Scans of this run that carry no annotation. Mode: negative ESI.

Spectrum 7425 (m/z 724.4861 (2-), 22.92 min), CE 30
ProductMz	91.805	91.810	152.996	279.233	280.236	281.249	415.228
relative abundance	4	6	15	100	10	39	12

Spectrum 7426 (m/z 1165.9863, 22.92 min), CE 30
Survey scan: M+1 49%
ProductMz	59.138	69.064	77.589	87.622	95.976	105.249	165.304	184.445	203.381	759.533
relative abundance	75	76	72	74	83	72	84	92	92	100

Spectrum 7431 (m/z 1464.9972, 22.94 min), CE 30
ProductMz	59.949	78.959	84.069	106.068	126.926	127.913	152.996	279.233	280.236	714.656
relative abundance	8	20	8	8	8	9	55	100	14	10

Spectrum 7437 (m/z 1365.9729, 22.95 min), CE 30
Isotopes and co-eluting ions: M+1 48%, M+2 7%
ProductMz	64.095	64.929	287.765	416.212	880.434
relative abundance	75	78	90	100	93

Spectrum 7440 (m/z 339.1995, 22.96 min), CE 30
ProductMz	57.076	91.986	95.107	132.940	145.158	183.013	225.162	269.819	325.835	339.200
relative abundance	1	1	1	2	1	6	1	1	1	100

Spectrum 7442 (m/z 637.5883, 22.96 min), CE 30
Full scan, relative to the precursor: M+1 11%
ProductMz	52.030	58.169	91.807	328.666	538.675
relative abundance	21	21	100	28	31

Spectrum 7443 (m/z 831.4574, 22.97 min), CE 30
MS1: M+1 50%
ProductMz	78.959	152.996	279.233	320.297	415.225	771.626	831.460
relative abundance	26	16	100	8	9	8	9

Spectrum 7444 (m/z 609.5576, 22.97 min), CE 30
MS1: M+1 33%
ProductMz	56.892	111.885	192.903	385.099	586.590
relative abundance	66	96	95	100	82

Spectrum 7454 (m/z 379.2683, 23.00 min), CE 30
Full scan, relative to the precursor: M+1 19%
ProductMz	57.042	57.350	91.808	124.604	283.901	333.264
relative abundance	19	21	64	24	31	100

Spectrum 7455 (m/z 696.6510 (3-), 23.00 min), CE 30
ProductMz	51.746	67.993	326.281	340.151	516.930	650.644	782.385	841.289	1093.712	1931.038
relative abundance	12	11	13	14	14	100	15	15	17	15

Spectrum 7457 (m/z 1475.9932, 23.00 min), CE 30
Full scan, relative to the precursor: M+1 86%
ProductMz	78.959	96.970	152.996	279.233	280.236	281.248	305.249	307.264	415.226	433.237
relative abundance	28	5	52	100	8	21	13	7	11	4

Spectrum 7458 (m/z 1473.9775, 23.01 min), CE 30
ProductMz	78.959	152.996	255.233	279.233	280.238	281.249	305.248	415.227	433.236
relative abundance	22	40	2	100	6	12	12	10	2

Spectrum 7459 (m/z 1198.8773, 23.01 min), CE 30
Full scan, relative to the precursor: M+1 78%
ProductMz	69.039	71.012	74.953	75.922	78.959	152.996	307.969	393.242	1153.243
relative abundance	6	5	6	6	100	17	7	30	11

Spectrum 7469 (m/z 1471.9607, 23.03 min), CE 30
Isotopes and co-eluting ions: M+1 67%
ProductMz	70.935	78.959	134.853	152.996	184.869	279.232	422.471	761.280	960.844	1151.571
relative abundance	6	8	7	33	6	100	8	7	7	7

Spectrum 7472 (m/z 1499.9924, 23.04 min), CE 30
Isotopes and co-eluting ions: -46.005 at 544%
ProductMz	78.959	152.996	279.233	280.236	281.249	282.251	329.249	415.225	417.240	433.235
relative abundance	36	65	100	10	54	3	3	11	4	3

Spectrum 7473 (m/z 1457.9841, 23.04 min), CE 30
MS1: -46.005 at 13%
ProductMz	78.959	152.996	239.238	279.232	281.248	327.723	375.230	703.460	1078.048	1354.760
relative abundance	87	46	59	100	24	11	60	16	12	13

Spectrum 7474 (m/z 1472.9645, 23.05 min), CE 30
ProductMz	78.959	152.996	258.094	279.233	280.235	281.250	415.223	714.716	967.353	1387.695
relative abundance	27	45	6	100	11	10	6	6	6	7

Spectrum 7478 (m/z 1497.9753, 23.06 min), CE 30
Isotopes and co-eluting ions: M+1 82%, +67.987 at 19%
ProductMz	78.959	96.969	152.996	279.204	279.233	280.236	281.248	415.226	433.236	904.616
relative abundance	21	4	50	5	100	7	7	12	5	4

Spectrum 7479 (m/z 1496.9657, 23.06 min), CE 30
ProductMz	78.959	152.996	273.210	279.233	280.236	358.785	415.226	442.439	602.057	996.400
relative abundance	24	37	6	100	20	6	7	6	6	6

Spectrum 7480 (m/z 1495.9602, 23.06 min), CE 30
ProductMz	78.959	106.124	144.948	152.996	279.233	415.226	934.777	1017.162	1106.007	1459.833
relative abundance	14	6	6	38	100	7	7	7	7	8

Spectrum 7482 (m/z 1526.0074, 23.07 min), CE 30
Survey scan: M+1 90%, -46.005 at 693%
ProductMz	70.114	78.959	91.808	152.996	279.232	281.247	968.063	975.190	1111.046	1179.656
relative abundance	14	25	87	100	86	18	15	16	15	17

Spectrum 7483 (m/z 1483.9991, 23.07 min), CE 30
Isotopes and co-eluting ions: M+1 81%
ProductMz	56.008	60.931	78.959	90.122	95.014	152.995	279.232	515.397	544.287	776.461
relative abundance	10	12	55	11	12	61	100	16	16	16

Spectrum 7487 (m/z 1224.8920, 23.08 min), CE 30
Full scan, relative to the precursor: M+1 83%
ProductMz	78.959	96.969	198.049	396.185	419.254	483.690	568.999	912.798	967.998	1213.992
relative abundance	100	17	18	17	21	15	17	21	19	20

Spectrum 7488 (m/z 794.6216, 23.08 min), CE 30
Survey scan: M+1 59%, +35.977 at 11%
ProductMz	131.921	182.933	204.043	219.066	233.081	401.338	622.475	736.772	779.593	794.613
relative abundance	14	14	16	100	18	14	15	14	58	60

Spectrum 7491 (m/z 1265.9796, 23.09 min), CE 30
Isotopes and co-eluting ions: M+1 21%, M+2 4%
ProductMz	60.924	74.999	108.964	263.753	265.038	423.727	577.153	706.030	818.615	943.485
relative abundance	60	59	71	80	70	77	86	100	82	90

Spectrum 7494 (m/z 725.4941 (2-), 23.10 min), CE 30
ProductMz	91.806	152.996	279.232	280.237	281.249	450.669	700.132	835.730	1294.682	1400.797
relative abundance	33	28	100	20	97	9	6	7	9	8

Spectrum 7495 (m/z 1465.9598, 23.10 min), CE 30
ProductMz	152.996	279.233	280.236	281.248	462.402	477.115	626.934	703.791	744.376	839.299
relative abundance	46	100	24	15	14	16	13	15	15	14

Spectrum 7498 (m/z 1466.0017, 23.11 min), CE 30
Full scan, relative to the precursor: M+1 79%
ProductMz	78.959	110.071	142.873	152.189	152.996	279.233	281.249	282.956	517.453	1398.198
relative abundance	21	9	9	9	46	100	12	10	10	11

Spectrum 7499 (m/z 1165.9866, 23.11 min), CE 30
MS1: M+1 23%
ProductMz	76.991	77.041	280.064	300.281	398.761	428.193	495.097	679.018	756.406
relative abundance	88	90	80	93	100	85	88	97	93

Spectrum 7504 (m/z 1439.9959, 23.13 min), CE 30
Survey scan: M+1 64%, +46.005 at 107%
ProductMz	78.959	89.096	111.053	148.018	152.996	161.171	279.233	281.247	487.884	1414.530
relative abundance	21	19	19	21	100	19	100	73	21	26

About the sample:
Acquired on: Thermo Q Exactive Orbitrap
Run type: pooled QC
Method: negative mode
Run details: material: Heart; treatment: Control Diet; chromatography: Reversed phase; Imtakt Cadenza CD-C18 (150 x 2.1mm, 3um); genotype: WT
Dataset: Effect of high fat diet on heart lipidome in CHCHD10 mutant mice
